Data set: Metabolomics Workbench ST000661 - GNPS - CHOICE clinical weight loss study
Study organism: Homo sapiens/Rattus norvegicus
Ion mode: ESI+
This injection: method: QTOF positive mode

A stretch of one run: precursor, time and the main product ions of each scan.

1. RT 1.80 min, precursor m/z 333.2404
71.0865   7%, 85.1028   5%,
115.0586   2%, 116.9666   6%,
150.0626   2%, 151.0995   5%,
301.2188   3%, 333.2431   100%

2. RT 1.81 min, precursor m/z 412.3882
59.0623   9%, 59.0705   4%,
84.0843   2%, 85.0996   14%,
130.0735   1%, 135.0938   4%,
145.0983   4%, 151.0726   3%,
165.0965   3%, 205.1425   6%,
217.0183   89%, 218.0212   100%,
325.2421   12%, 352.2273   4%,
354.3086   4%, 359.2979   2%,
377.3072   11%, 395.2743   2%,
395.3113   11%, 395.3355   33%,
412.3844   16%

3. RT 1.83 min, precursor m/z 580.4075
86.0985   2%, 104.1063   5%,
184.0734   27%, 197.0811   1%,
341.0474   2%, 343.1832   4%,
388.9962   2%, 439.3045   3%,
522.3577   100%, 522.3990   5%,
522.4467   2%, 545.1780   8%,
562.2856   2%, 562.3207   3%,
580.4052   5%

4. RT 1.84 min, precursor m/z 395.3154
71.0917   4%, 85.1003   3%,
98.9399   15%, 140.9882   18%,
149.0565   3%, 163.0731   5%,
169.0862   5%, 177.1272   7%,
179.1039   3%, 183.1151   3%,
191.1111   4%, 195.0387   3%,
195.0900   3%, 195.1186   12%,
196.1242   5%, 201.0436   100%,
201.1275   6%, 219.0619   14%,
247.1623   4%, 279.1915   9%,
297.2083   4%, 319.1922   14%,
335.1754   9%, 335.1931   5%,
335.2985   8%, 359.2961   5%,
378.3286   31%, 395.3116   44%

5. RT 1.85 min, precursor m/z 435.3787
59.0643   30%, 59.0778   10%,
116.9672   5%, 195.0318   5%,
199.1608   5%, 217.0125   5%,
217.0301   10%, 241.0998   26%,
320.1943   24%, 334.1719   100%,
353.2389   12%, 394.1192   7%,
394.2376   20%, 400.9776   13%,
401.0242   7%, 417.3148   27%,
435.3730   69%

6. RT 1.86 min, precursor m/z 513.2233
146.8734   1%, 148.8888   3%,
232.9825   25%, 250.9917   2%,
317.1795   1%, 319.1940   16%,
337.2029   1%, 511.5956   1%,
513.2236   100%

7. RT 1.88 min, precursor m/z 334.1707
95.0874   1%, 140.0689   8%,
146.8721   7%, 148.8873   7%,
177.0081   1%, 194.0133   1%,
195.0447   2%, 222.0568   1%,
223.0491   1%, 232.9832   15%,
232.9986   3%, 233.0696   2%,
236.0631   1%, 237.0685   1%,
250.9922   2%, 292.1247   1%,
293.0052   20%, 293.1925   1%,
299.1864   1%, 332.1473   2%,
334.1693   100%

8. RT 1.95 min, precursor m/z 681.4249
366.9500   2%, 427.0104   28%,
431.3137   5%, 513.2473   2%,
541.3200   5%, 603.0148   13%,
605.4403   3%, 621.0265   3%,
621.4152   75%, 681.4331   100%

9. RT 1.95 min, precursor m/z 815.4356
195.0344   2%, 427.0166   14%,
535.2019   100%, 603.0284   26%,
621.0411   29%, 797.0602   15%

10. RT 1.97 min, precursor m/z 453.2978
62.9858   6%, 151.0774   2%,
153.0915   1%, 163.0782   1%,
187.1554   3%, 195.0339   5%,
217.0200   12%, 258.2977   1%,
259.0661   48%, 281.0461   4%,
326.9656   3%, 327.9969   1%,
401.9937   5%, 453.2971   100%

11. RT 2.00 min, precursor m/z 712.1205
135.0623   17%, 197.0781   24%,
259.0941   1%, 438.3059   1%,
460.9531   43%, 509.0128   2%,
510.3487   1%, 510.3774   1%,
522.9667   70%, 538.9994   67%,
583.0325   2%, 584.9825   18%,
587.0176   10%, 587.0400   3%,
599.0372   100%, 603.0607   3%,
617.0478   8%, 617.0653   5%,
661.0500   27%, 677.0784   15%,
677.1019   6%, 712.1186   73%

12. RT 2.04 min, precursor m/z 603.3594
116.9658   9%, 195.0353   100%,
217.0251   9%, 281.0528   9%,
369.2132   7%, 385.9547   14%,
400.9879   9%, 409.0184   8%,
409.0457   7%, 411.0395   7%,
427.0160   19%, 461.9985   8%,
464.0013   7%, 490.0541   33%,
499.2278   7%, 515.2202   8%,
526.0250   8%, 531.2109   8%,
540.0853   11%, 543.0279   13%,
543.0715   30%, 543.1266   15%,
543.1736   10%, 543.1982   7%,
543.2426   10%, 567.2432   10%,
585.1566   23%, 603.3557   44%
